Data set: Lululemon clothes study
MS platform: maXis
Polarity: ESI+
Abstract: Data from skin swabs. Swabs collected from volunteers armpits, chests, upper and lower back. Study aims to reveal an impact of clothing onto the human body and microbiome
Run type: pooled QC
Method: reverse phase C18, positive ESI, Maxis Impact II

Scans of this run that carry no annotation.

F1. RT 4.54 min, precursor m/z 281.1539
107.0493:83, 117.0691:52, 125.0537:53, 129.0696:67, 133.0672:55, 199.0751:79, 207.1009:62, 211.0742:100, 212.0808:57, 214.1061:55, 221.1005:62, 239.1113:57, 255.0929:60, 263.2022:55

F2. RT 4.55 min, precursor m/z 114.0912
88.8620:7, 114.0915:100

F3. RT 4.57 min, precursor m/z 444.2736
93.0710:37, 95.0856:44, 99.0813:32, 127.1090:42, 129.0540:32, 139.1157:34, 227.1289:56, 279.1210:57, 306.2486:37, 323.2644:37, 367.2083:38, 427.2664:34, 429.2490:33, 444.2778:100

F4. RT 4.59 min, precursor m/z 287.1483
86.0925:6, 92.0592:5, 95.0923:8, 108.0875:5, 113.0269:6, 113.0601:100, 114.0620:13, 115.0664:5, 194.0693:6, 226.1814:6, 240.2316:22, 241.2333:5, 249.1422:7, 285.2940:6

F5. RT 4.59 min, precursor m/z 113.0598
113.0599:100, 113.2366:5

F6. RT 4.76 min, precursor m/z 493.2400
141.0909:15, 227.0057:15, 233.2379:13, 251.1485:12, 262.1741:11, 361.2257:12, 378.1645:12, 383.1675:13, 387.2300:11, 397.7521:12, 433.2871:12, 477.2223:12, 491.2661:15, 493.2401:100

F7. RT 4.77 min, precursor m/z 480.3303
99.0701:8, 145.1012:9, 160.1268:7, 161.1346:7, 165.0197:7, 179.1463:9, 194.1241:7, 269.1420:7, 283.1929:11, 304.1785:7, 401.2575:10, 478.2672:9, 478.2845:7, 480.3315:100

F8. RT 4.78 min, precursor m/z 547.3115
189.1083:42, 227.1268:100, 231.1221:42, 245.1434:44, 265.1385:30, 320.1407:31, 359.2072:29, 360.2052:45, 369.2289:63, 373.2246:56, 387.1978:34, 387.2414:47, 529.2970:48, 547.3134:67

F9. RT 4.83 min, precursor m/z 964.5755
184.0747:17, 203.1274:18, 278.2183:18, 280.2621:65, 281.2393:17, 281.2627:46, 298.2731:53, 316.2847:100, 317.2853:18, 353.2826:18, 435.2796:17, 460.3051:17, 488.2745:20, 964.5769:66

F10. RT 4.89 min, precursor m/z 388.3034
85.0267:13, 105.0774:12, 109.1042:13, 145.0710:13, 147.0663:13, 167.1450:13, 221.1506:16, 259.1577:12, 331.1230:15, 349.1812:14, 353.2671:13, 370.1936:12, 386.2811:17, 388.3061:100

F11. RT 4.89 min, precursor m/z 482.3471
109.1000:15, 147.1170:20, 179.0410:13, 295.1367:12, 335.1614:14, 375.2379:13, 376.1295:15, 401.0986:13, 402.2840:13, 455.2139:13, 467.2639:15, 480.1477:15, 480.2759:16, 482.3455:100

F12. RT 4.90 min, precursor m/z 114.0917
89.2152:6, 114.0910:100

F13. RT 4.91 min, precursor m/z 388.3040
97.1017:6, 103.0406:6, 127.1016:6, 137.1233:8, 173.0822:6, 200.1185:10, 284.1487:7, 311.2133:6, 350.1674:6, 355.2201:7, 366.1349:7, 369.1783:6, 370.2044:9, 388.3040:100

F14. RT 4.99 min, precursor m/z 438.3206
86.0313:7, 95.0794:6, 99.0811:12, 121.1005:7, 124.0401:6, 130.0918:7, 179.1459:7, 255.0829:7, 277.2172:10, 278.2151:10, 328.6633:6, 333.1408:9, 379.2558:7, 438.3199:100

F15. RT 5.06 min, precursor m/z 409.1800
99.0820:30, 104.0252:50, 118.0419:95, 120.0400:43, 137.0954:35, 147.0806:34, 163.1448:30, 209.1487:29, 233.0395:29, 233.1703:31, 306.1598:46, 362.3192:29, 407.4887:31, 409.1792:100

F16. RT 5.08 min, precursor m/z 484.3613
151.1272:21, 152.1154:19, 171.1700:19, 177.0852:17, 194.1106:18, 219.1444:21, 235.0080:18, 235.0996:19, 257.1005:18, 281.1395:22, 297.1486:18, 422.8393:20, 481.3105:26, 484.3593:100

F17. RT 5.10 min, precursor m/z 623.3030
109.0692:14, 219.1568:9, 227.1334:9, 245.1508:8, 435.1999:12, 436.2015:15, 437.2152:10, 585.3160:9, 602.3416:11, 606.3120:10, 621.3125:16, 621.3525:10, 621.4190:9, 623.3069:100

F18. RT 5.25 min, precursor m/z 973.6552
223.1454:4, 261.1139:4, 268.2625:100, 269.2653:33, 350.3471:4, 359.1767:4, 370.2950:13, 371.3250:69, 372.3292:27, 373.3178:5, 373.3296:7, 393.3086:8, 483.2469:4, 699.5629:4

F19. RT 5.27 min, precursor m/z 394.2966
83.0868:20, 95.0834:23, 126.0533:21, 139.0543:23, 159.1659:23, 171.1179:24, 195.0885:26, 239.1013:23, 243.1033:24, 282.2291:23, 335.3038:28, 377.2544:22, 392.7471:23, 394.2987:100

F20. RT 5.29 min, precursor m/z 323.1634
133.0570:38, 137.0561:24, 151.0759:25, 159.0831:29, 176.0815:30, 177.0923:30, 214.1003:25, 254.0983:30, 263.1906:25, 274.1448:30, 287.1620:29, 295.1337:25, 321.2007:32, 323.1645:100

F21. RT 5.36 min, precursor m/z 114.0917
114.0929:100

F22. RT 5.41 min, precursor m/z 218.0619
104.9795:23, 105.0345:100, 106.0382:26, 160.9901:32, 173.8877:20, 178.1228:17, 178.9906:25, 190.1219:20, 195.0476:34, 196.1468:20, 196.9901:22, 197.0135:37, 215.0219:83, 216.0246:57

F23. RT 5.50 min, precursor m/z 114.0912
113.2979:22, 114.0923:100, 114.1261:27, 114.1516:11

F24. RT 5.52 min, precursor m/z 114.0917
88.5433:9, 114.0918:100

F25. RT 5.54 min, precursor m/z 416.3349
85.0370:27, 105.0718:20, 119.0851:25, 131.0708:20, 133.0670:26, 177.0936:23, 270.1570:20, 280.2160:22, 281.1469:37, 313.2915:21, 383.2513:26, 384.2540:20, 414.3169:22, 416.3396:100

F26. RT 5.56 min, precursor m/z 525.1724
150.0671:11, 231.1810:9, 239.1022:9, 241.1389:9, 283.2046:9, 291.1996:10, 310.1976:10, 329.2355:9, 333.0769:13, 462.2365:14, 485.2338:11, 522.2820:18, 523.3061:11, 525.1764:100

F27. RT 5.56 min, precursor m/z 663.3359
154.1367:15, 233.1959:13, 239.1330:13, 249.1089:14, 269.1631:11, 321.1767:11, 339.0385:11, 366.1257:14, 437.2084:17, 475.2541:17, 660.3857:16, 661.4068:12, 661.4604:12, 663.3356:100

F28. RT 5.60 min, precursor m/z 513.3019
125.0962:18, 167.1093:23, 175.1457:19, 176.0165:17, 187.1438:17, 203.1934:20, 215.2005:19, 227.0616:20, 227.1439:17, 254.0034:18, 467.2613:31, 497.3317:28, 511.3324:48, 513.2993:100

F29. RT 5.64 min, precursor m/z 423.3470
107.0854:4, 107.1143:5, 115.1132:17, 157.0848:4, 173.1556:19, 173.2055:4, 174.1514:5, 191.2246:4, 195.1050:4, 231.1956:8, 303.0753:4, 320.2929:100, 321.2981:23, 322.2948:7

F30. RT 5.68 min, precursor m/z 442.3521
85.0333:7, 117.0919:10, 119.0864:8, 121.0967:8, 152.1232:7, 173.1500:13, 208.9539:7, 210.1531:7, 271.0939:7, 423.3311:13, 424.3396:7, 425.2558:8, 440.3358:7, 442.3544:100

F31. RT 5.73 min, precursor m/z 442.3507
85.0312:8, 86.0331:11, 91.0529:8, 97.0999:8, 107.1040:9, 133.0728:8, 137.0955:9, 139.1105:10, 145.0533:14, 245.2278:9, 281.1826:8, 395.1499:8, 407.3323:11, 442.3525:100

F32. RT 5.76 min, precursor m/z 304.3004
91.0535:100, 123.1056:56, 199.1701:50, 201.0011:41, 222.1076:84, 231.0522:25, 231.1037:62, 247.0237:78, 256.0884:72, 258.0713:78, 287.2183:34, 302.1669:66

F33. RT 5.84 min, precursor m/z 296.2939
149.1313:25, 155.1466:16, 163.1502:17, 187.1109:14, 209.1175:17, 209.1521:19, 237.2175:19, 244.1721:17, 255.2392:15, 274.1579:16, 278.2055:22, 279.2328:21, 294.2891:17, 296.2957:100

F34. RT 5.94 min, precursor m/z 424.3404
85.0315:15, 97.1047:26, 99.0778:14, 192.0925:13, 240.1887:14, 240.9825:17, 263.0602:14, 276.9932:13, 295.1905:14, 351.1327:14, 369.1443:15, 373.8606:17, 405.1611:31, 424.3398:100

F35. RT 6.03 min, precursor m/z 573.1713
161.0987:6, 183.1008:7, 189.1100:9, 201.1287:6, 207.0949:7, 271.1489:6, 275.1049:7, 290.1968:7, 303.1496:10, 324.1982:7, 365.1721:7, 377.1266:6, 488.7300:7, 573.1695:100

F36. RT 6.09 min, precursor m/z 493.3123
93.0707:23, 113.0584:20, 189.1156:27, 205.1137:22, 249.1481:19, 350.2203:25, 358.7126:32, 365.7700:20, 409.3086:19, 475.3033:25, 477.3896:25, 491.2953:22, 491.3907:21, 493.3130:100

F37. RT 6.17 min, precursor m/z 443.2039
133.0863:14, 169.0528:12, 169.0813:14, 183.1004:14, 195.1187:18, 251.1886:13, 298.0515:12, 363.2433:15, 363.3106:31, 364.3130:27, 404.6554:13, 420.1399:14, 441.3397:15, 443.2037:100

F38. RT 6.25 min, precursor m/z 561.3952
85.1012:2, 89.0592:2, 147.0810:2, 171.0920:2, 171.1102:2, 193.1381:2, 209.0226:2, 216.1273:2, 478.2650:2, 505.3502:2, 545.3215:2, 552.2822:2, 559.3246:2, 561.3969:100

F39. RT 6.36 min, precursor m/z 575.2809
177.1147:11, 193.0691:13, 227.1289:17, 257.2479:12, 302.2747:15, 395.2065:20, 451.2762:11, 495.3344:14, 495.3874:25, 496.3861:19, 557.3019:12, 571.9189:11, 573.3334:13, 575.2835:100

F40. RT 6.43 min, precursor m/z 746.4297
123.0459:5, 221.1382:5, 291.1671:5, 311.2100:6, 380.2881:8, 393.2671:5, 631.4349:5, 649.3460:5, 649.4475:100, 650.4481:43, 651.4527:20, 663.4783:5, 730.4016:11, 743.3323:5

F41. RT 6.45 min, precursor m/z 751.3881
113.0963:5, 201.1877:6, 203.1414:6, 251.1918:5, 257.2469:6, 427.3076:6, 490.7697:6, 560.2983:5, 631.4381:29, 632.4431:9, 650.4477:6, 671.4923:8, 749.4086:9, 751.3864:100

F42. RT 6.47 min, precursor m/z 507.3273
133.0934:18, 166.0959:13, 197.9216:16, 207.0602:14, 211.0626:14, 243.1208:16, 284.9955:14, 375.2142:14, 377.2189:14, 386.2262:15, 429.3228:25, 457.2167:14, 488.2584:15, 507.3298:100

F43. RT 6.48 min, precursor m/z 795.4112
115.1130:16, 173.1516:18, 175.1345:12, 227.1731:15, 291.2150:12, 337.0777:12, 423.1662:13, 676.4619:20, 693.4772:13, 694.4662:14, 776.4504:13, 791.4947:14, 792.4565:13, 795.4103:100

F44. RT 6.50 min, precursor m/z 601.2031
114.8995:12, 115.1090:12, 228.1497:12, 231.0133:11, 233.0773:25, 309.2497:12, 317.2045:11, 327.2026:14, 381.0912:17, 413.2620:12, 415.2538:14, 428.2203:14, 479.1604:23, 601.2028:100

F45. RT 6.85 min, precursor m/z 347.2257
113.0584:11, 174.0979:9, 203.1121:22, 213.0814:10, 245.1001:10, 261.1621:11, 281.1294:10, 289.2037:10, 293.1217:9, 307.1209:9, 309.1975:9, 318.2094:15, 321.2361:9, 347.2271:100

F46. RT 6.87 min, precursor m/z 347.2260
112.1035:9, 113.0607:8, 115.1133:15, 174.0982:16, 203.0616:13, 203.1091:28, 209.0716:11, 232.1255:17, 233.1375:10, 249.1011:10, 289.1317:12, 303.1418:9, 342.1949:10, 347.2274:100

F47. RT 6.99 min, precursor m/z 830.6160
101.1014:5, 115.0798:7, 157.1206:34, 160.1247:5, 203.1420:6, 328.9780:5, 399.1892:5, 419.2313:5, 677.4393:6, 793.5278:8, 813.4810:6, 813.5653:5, 813.6026:12, 830.6187:100

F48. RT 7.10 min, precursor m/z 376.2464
115.1127:16, 149.0991:8, 173.1531:8, 203.1076:8, 205.1159:8, 231.0908:11, 243.1795:9, 261.1514:12, 289.1338:9, 324.6601:8, 329.1573:8, 347.1759:15, 347.2380:11, 376.2453:100

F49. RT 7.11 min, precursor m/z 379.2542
173.1475:31, 203.1110:58, 209.0506:18, 239.0513:38, 250.1447:23, 252.0919:53, 292.1636:41, 329.8442:8, 334.0967:31, 348.1762:30, 376.7447:38, 377.2430:100, 377.2997:22, 379.2596:99

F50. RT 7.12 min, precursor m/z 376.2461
159.1303:11, 173.1554:10, 231.0884:13, 232.1322:18, 261.1711:12, 289.1363:24, 290.1798:18, 315.1785:12, 318.2015:13, 346.9178:12, 347.1778:13, 348.1748:10, 356.1814:11, 376.2455:100

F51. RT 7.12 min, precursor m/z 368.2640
81.0331:48, 108.0891:24, 115.1135:25, 116.1086:24, 117.0913:100, 173.1135:28, 173.1539:83, 174.1422:25, 175.1348:68, 194.1323:24, 233.1713:47, 250.7878:25, 340.6848:28, 347.2739:31

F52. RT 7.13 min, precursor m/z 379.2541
77.0538:70, 101.0601:53, 115.1150:46, 127.0769:37, 166.0701:40, 173.1528:37, 191.1223:37, 279.8080:44, 289.1352:37, 351.1555:39, 376.7159:74, 376.7585:79, 377.2513:49, 379.2597:100

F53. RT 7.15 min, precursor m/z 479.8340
89.0571:22, 128.1366:21, 133.0837:100, 134.0901:22, 141.1614:22, 144.0747:23, 177.1153:24, 178.1146:19, 239.1494:26, 309.1796:24, 375.1929:24, 400.2331:21, 471.3268:31, 477.4411:27

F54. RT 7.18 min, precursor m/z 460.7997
81.0715:69, 85.1140:76, 89.0630:88, 133.0880:71, 143.1038:90, 157.0650:76, 173.1533:67, 179.0837:74, 261.1140:71, 425.3452:64, 443.3110:74, 457.3199:64, 458.3597:100, 458.8159:74

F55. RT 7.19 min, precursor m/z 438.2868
81.0716:25, 89.0593:22, 90.0619:22, 117.0900:39, 155.0351:26, 205.0169:22, 211.8596:23, 241.1321:23, 284.1732:22, 284.7240:22, 329.6884:24, 427.2946:27, 430.2595:24, 438.2897:100

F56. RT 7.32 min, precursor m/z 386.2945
103.1070:11, 115.1114:43, 117.0915:100, 117.1268:11, 118.0963:16, 119.0982:12, 173.1558:36, 174.1601:15, 175.1346:89, 176.1360:12, 233.1759:50, 234.1759:12, 291.2140:35, 309.2343:11

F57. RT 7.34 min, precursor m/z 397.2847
81.0320:21, 115.1121:71, 116.1155:18, 117.0914:100, 118.0962:19, 173.1546:90, 174.1565:20, 175.1333:74, 231.1957:19, 233.1743:47, 234.1795:16, 251.1917:10, 291.2188:18, 349.2588:16

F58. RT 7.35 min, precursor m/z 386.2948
101.0972:9, 115.0745:9, 115.1124:31, 117.0919:100, 118.0946:8, 135.1023:8, 173.1538:26, 174.1574:7, 175.1328:77, 176.1384:10, 233.1743:27, 291.2210:11, 309.2295:7, 349.2589:7

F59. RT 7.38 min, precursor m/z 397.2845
81.0314:34, 99.0816:14, 115.0785:42, 115.1117:100, 117.0924:95, 173.1535:80, 174.1562:22, 175.1340:46, 176.1328:15, 231.1966:19, 233.1746:43, 234.1723:15, 291.2127:14, 309.2298:13

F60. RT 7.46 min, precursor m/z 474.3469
81.0307:13, 99.0815:48, 115.0754:11, 117.0914:63, 118.0947:10, 157.1232:100, 175.1351:34, 176.1366:9, 177.1154:13, 215.1651:15, 233.1751:26, 291.2164:14, 349.2554:10, 371.2368:9
